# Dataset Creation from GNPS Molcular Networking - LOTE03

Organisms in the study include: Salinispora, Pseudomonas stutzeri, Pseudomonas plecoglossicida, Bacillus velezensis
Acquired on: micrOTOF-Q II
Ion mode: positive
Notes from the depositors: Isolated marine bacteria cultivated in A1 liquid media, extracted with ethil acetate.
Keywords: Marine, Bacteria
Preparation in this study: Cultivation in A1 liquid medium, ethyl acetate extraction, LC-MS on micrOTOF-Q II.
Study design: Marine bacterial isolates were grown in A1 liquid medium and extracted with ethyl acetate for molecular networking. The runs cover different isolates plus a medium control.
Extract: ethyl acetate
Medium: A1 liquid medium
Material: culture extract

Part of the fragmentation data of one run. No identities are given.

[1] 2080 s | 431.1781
385.0831; 0.024
399.1091; 0.057
400.1248; 0.022
401.1342; 0.091
402.1228; 0.022
415.1504; 0.485
416.1522; 0.188
417.1406; 0.041
429.3044; 0.029
431.1758; 1.000

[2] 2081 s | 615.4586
133.0842; 0.305
309.1876; 0.381
341.3332; 1.000
353.2041; 0.384
385.3727; 0.501
415.2544; 0.496
491.4384; 0.299
612.5216; 0.308
613.5035; 0.396
615.4623; 0.877

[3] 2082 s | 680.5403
311.3203; 0.025
331.2468; 0.046
341.3624; 0.026
385.3482; 0.045
393.1430; 0.025
415.2627; 0.024
607.4080; 0.027
663.4788; 0.065
677.4476; 0.026
680.5309; 1.000

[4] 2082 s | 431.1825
386.0805; 0.023
399.1141; 0.083
401.1408; 0.049
402.1369; 0.034
415.1449; 0.559
416.1547; 0.147
416.2808; 0.034
417.1573; 0.038
429.3449; 0.043
431.1764; 1.000

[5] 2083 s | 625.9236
306.2393; 0.422
307.2613; 0.395
341.3581; 0.578
342.3356; 0.431
344.2552; 0.395
397.2327; 0.697
410.7766; 0.422
415.2615; 0.486
482.3218; 0.422
485.3728; 1.000

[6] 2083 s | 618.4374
309.1945; 0.229
341.3361; 0.485
342.3489; 0.300
353.2101; 0.607
377.2017; 0.229
416.2823; 0.280
472.7836; 0.314
615.4470; 0.758
616.4540; 0.580
616.5724; 1.000

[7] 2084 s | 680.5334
102.1219; 0.024
259.1724; 0.019
331.2627; 0.024
376.2566; 0.019
439.2151; 0.018
495.2475; 0.024
664.5158; 0.019
677.5790; 0.019
678.4648; 0.034
680.5294; 1.000

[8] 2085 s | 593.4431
265.1768; 0.263
299.2921; 1.000
310.3022; 0.411
341.3525; 0.355
353.2086; 0.289
377.2059; 0.385
386.3698; 0.437
397.2458; 0.382
459.2893; 0.263
591.4110; 0.311

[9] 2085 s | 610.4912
309.2780; 0.791
310.2924; 0.471
341.1860; 1.000
341.3390; 0.879
385.3707; 0.776
491.4413; 0.403
593.4759; 0.941
594.4713; 0.713
607.6014; 0.485
608.6027; 0.825

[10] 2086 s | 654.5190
103.0390; 0.148
309.2709; 0.151
341.3445; 0.334
385.2186; 0.312
385.3489; 0.297
637.4811; 0.555
638.5963; 0.448
639.6136; 0.166
652.5414; 0.216
654.5228; 1.000

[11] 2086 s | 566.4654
121.0453; 0.110
298.3190; 0.093
309.2780; 0.233
313.3218; 0.091
371.2294; 0.110
385.3646; 0.159
447.4228; 0.081
549.4283; 0.364
550.4265; 0.083
564.6322; 1.000

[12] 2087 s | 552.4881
285.2743; 0.080
286.2781; 0.026
298.3427; 0.161
299.3500; 0.060
300.3515; 0.026
343.3252; 0.144
535.4628; 0.064
536.4613; 0.032
549.4726; 0.029
550.6250; 1.000

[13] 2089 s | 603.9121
109.0929; 0.145
111.0486; 0.214
124.1158; 0.163
285.1500; 0.177
309.2696; 0.185
369.3741; 0.699
440.4549; 0.177
480.1515; 0.141
586.4195; 0.210
601.4815; 1.000

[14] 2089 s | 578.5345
107.1107; 0.158
309.2271; 0.204
311.3350; 0.542
312.3477; 0.300
369.3778; 1.000
535.4589; 0.173
561.5025; 0.781
562.5090; 0.588
575.5172; 0.161
576.5366; 0.562

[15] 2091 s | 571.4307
341.3432; 0.458
371.2335; 1.000
372.2390; 0.284
385.3722; 0.405
397.2419; 0.612
503.3426; 0.261
554.4464; 0.237
555.4232; 0.278
569.5325; 0.254
571.4355; 0.478

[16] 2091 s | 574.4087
133.0837; 0.342
309.1977; 0.537
333.2094; 0.348
341.3577; 0.561
342.3353; 0.390
353.2216; 0.409
378.2157; 0.549
529.4359; 0.402
561.5195; 0.354
572.5223; 1.000

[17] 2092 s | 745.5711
115.0712; 0.324
200.8851; 0.292
283.2829; 0.361
330.2954; 0.306
349.2501; 0.741
407.3059; 0.532
417.3794; 0.370
575.4971; 0.315
742.5909; 0.713
743.6216; 1.000

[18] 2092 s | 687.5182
101.0575; 0.177
102.1197; 0.152
291.2220; 0.154
300.7406; 0.120
322.7415; 0.122
455.2851; 0.129
503.2940; 0.167
653.4858; 0.124
684.5532; 0.256
685.4810; 1.000

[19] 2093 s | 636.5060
95.0833; 0.049
109.0991; 0.060
133.0867; 0.038
313.2977; 0.050
367.3870; 0.042
594.4992; 0.038
617.4024; 0.048
633.6246; 0.045
634.4732; 0.091
636.5039; 1.000

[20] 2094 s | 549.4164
117.0747; 0.139
285.2763; 0.242
296.3156; 0.146
298.3485; 1.000
299.3564; 0.191
343.3147; 0.423
535.4623; 0.156
546.4891; 0.201
547.3627; 0.211
547.5026; 0.161

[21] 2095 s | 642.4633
301.2659; 0.136
318.2896; 0.066
371.2280; 0.074
397.3874; 0.086
441.2953; 0.108
459.2797; 0.080
622.6112; 0.124
623.6038; 0.101
640.5751; 0.277
642.4666; 1.000

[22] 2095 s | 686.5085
101.0581; 1.000
321.7590; 0.207
333.2346; 0.158
350.7863; 0.139
353.2159; 0.220
429.0836; 0.173
472.3430; 0.145
503.3036; 0.333
560.3302; 0.176
684.5831; 0.563

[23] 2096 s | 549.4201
283.1795; 0.127
285.2783; 0.134
296.3393; 0.084
298.3458; 1.000
299.3312; 0.098
341.3431; 0.100
343.3229; 0.546
447.2873; 0.102
530.3995; 0.091
547.4884; 0.320

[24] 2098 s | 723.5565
101.0721; 0.500
281.1869; 0.482
309.2170; 0.500
311.3156; 0.580
320.1730; 0.491
347.2253; 0.545
407.2924; 1.000
447.2682; 0.527
523.3656; 0.554
721.4687; 0.804

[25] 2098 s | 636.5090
273.2528; 0.130
284.1291; 0.111
294.1417; 0.123
300.7336; 0.135
312.2803; 0.118
385.3625; 0.180
622.6372; 0.116
634.4742; 0.234
634.6143; 0.421
636.5143; 1.000

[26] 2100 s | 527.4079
105.0592; 0.203
265.1472; 0.340
294.2274; 0.208
327.1898; 1.000
328.2012; 0.254
346.1704; 0.203
465.3785; 0.462
525.3724; 0.330
525.4958; 0.756
527.4014; 0.442

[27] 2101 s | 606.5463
257.8809; 0.286
309.2684; 1.000
311.3238; 0.968
328.2980; 0.318
334.3141; 0.351
369.3774; 0.637
437.4316; 0.318
561.5264; 0.338
562.5056; 0.292
604.5629; 0.831

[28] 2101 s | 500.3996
109.0896; 0.729
129.0833; 0.629
153.1232; 0.729
283.2692; 0.586
290.1773; 1.000
336.1588; 0.571
359.2096; 0.571
419.1870; 0.571
429.3766; 0.543
437.2965; 0.543

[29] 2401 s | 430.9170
90.9703; 0.117
158.9616; 1.000
294.9417; 0.264
301.1333; 0.068
311.2791; 0.116
315.1401; 0.083
342.1525; 0.065
415.1449; 0.133
424.2930; 0.079
429.3051; 0.153

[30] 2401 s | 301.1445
94.0053; 0.410
110.1156; 1.000
140.0096; 0.667
259.0796; 0.616
269.2039; 0.744
269.7074; 0.154
280.0433; 0.821
285.8933; 0.205
299.1577; 0.282

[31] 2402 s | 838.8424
158.9531; 0.041
362.9217; 0.039
430.9081; 1.000
431.0706; 0.043
431.4839; 0.038
431.9165; 0.215
432.9223; 0.129
433.1136; 0.035
433.2480; 0.039
472.0193; 0.037

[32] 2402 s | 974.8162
294.9285; 0.110
430.9111; 1.000
431.9160; 0.179
432.0309; 0.042
432.9336; 0.109
471.8914; 0.038
568.8715; 0.055
702.8160; 0.072
703.1217; 0.036
841.9070; 0.042

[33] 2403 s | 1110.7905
158.9647; 0.053
294.9280; 0.035
430.9121; 1.000
566.8825; 0.358
567.8770; 0.040
702.8658; 0.205
703.8633; 0.041
838.8386; 0.350
839.8445; 0.053
974.8098; 0.034

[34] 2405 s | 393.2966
121.0269; 0.095
149.0236; 0.141
259.0925; 0.054
281.2596; 0.053
300.1198; 0.051
301.1378; 0.088
353.6562; 0.056
354.3957; 0.046
391.2919; 0.068
393.2957; 1.000

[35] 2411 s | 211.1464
95.9924; 0.132
97.0534; 0.149
98.0500; 0.372
99.9537; 0.141
114.0897; 0.116
115.0530; 1.000
116.0614; 0.193
125.0684; 0.124
153.0705; 0.121
211.1435; 0.287

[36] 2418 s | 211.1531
93.0607; 0.087
98.0476; 0.268
104.0547; 0.066
108.0789; 0.132
114.0280; 0.077
114.0855; 0.078
115.0518; 1.000
116.0526; 0.163
138.0268; 0.083
140.0430; 0.103

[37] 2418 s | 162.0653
91.0468; 0.137
104.0410; 0.200
105.0630; 1.000
116.9731; 0.231
117.0564; 0.038
121.9524; 0.238
122.0951; 0.256

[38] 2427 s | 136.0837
54.5285; 0.156
84.4878; 0.188
91.0474; 0.762
91.2190; 0.041
92.0458; 0.549
92.6631; 0.148
120.0386; 1.000

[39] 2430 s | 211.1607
94.0611; 0.071
98.0533; 0.363
99.0869; 0.064
106.0479; 0.083
115.0504; 1.000
116.0563; 0.094
140.0556; 0.120
151.0698; 0.071
155.1310; 0.123
168.0497; 0.103

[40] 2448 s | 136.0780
62.9051; 0.181
90.9640; 0.043
91.0482; 0.664
92.0453; 0.776
107.0819; 0.302
120.0397; 1.000
120.1161; 0.155

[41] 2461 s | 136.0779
50.5979; 0.229
91.0443; 1.000
91.1746; 0.068
91.4399; 0.144
92.0382; 0.763
92.1323; 0.110
92.3434; 0.051
120.0458; 0.568

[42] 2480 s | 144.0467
60.9802; 0.293
99.0246; 0.276
112.0075; 0.517
113.0308; 1.000
126.0236; 0.302

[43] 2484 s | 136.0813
58.0029; 0.187
91.0482; 0.360
92.0384; 0.058
94.8716; 0.086
110.1511; 0.050
120.0415; 1.000

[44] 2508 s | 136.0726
91.0447; 1.000
91.9472; 0.100
92.0475; 0.433
94.9552; 0.087
120.0421; 0.767

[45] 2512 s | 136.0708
91.0449; 1.000
92.0405; 0.494
120.0362; 0.185
121.0456; 0.235

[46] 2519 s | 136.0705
90.7034; 0.048
91.0445; 0.519
92.0433; 0.808
120.0354; 1.000

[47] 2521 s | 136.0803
91.0499; 1.000
92.0596; 0.040
120.0414; 0.503
121.0373; 0.234

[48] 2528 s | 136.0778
90.9419; 0.120
91.0480; 1.000
92.0397; 0.308
119.9037; 0.077
120.0471; 0.419

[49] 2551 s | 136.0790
79.4317; 0.086
79.5357; 0.097
91.0473; 1.000
91.6692; 0.038
92.0386; 0.265
120.0346; 0.049

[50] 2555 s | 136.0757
91.0423; 0.560
92.0454; 0.270
112.9947; 0.085
120.0459; 1.000

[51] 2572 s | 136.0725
91.0472; 1.000
92.0366; 0.197
92.2336; 0.104
92.5115; 0.087
109.6621; 0.038
110.0599; 0.235
119.5658; 0.158

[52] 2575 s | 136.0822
90.9920; 0.180
91.0466; 0.770
92.0486; 1.000
105.9174; 0.043
120.0424; 0.993

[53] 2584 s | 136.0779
73.8154; 0.040
91.0494; 1.000
92.0510; 0.277
104.3993; 0.054
110.4757; 0.035
120.0396; 0.342

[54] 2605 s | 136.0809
91.0495; 1.000
92.0533; 0.288
120.0353; 0.135
121.0454; 0.271

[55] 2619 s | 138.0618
91.8701; 0.187
92.0439; 0.925
99.0314; 0.127
110.0500; 0.216
120.0305; 1.000
121.0682; 0.284

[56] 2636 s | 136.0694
91.0448; 1.000
91.3740; 0.036
92.0450; 0.145
119.7177; 0.050
120.0427; 0.611
123.6576; 0.045

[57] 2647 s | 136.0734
91.0451; 1.000
92.0420; 0.644
98.9367; 0.100
120.0367; 0.981

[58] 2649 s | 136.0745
49.5554; 0.176
91.0473; 1.000
91.6579; 0.054
92.0497; 0.279
92.2650; 0.045
93.5746; 0.054
120.0344; 0.374

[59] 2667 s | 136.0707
91.0478; 1.000
92.0412; 0.349
117.8352; 0.066
118.0627; 0.175
120.0479; 0.675

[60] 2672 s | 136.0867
91.0481; 1.000
92.0413; 0.536
92.1357; 0.055
92.1872; 0.102
92.4012; 0.047
120.0436; 0.331

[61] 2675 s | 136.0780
89.6477; 0.213
90.6421; 0.138
91.0472; 1.000
92.0372; 0.419
103.7479; 0.046
109.7004; 0.098
120.0473; 0.632
122.5977; 0.109
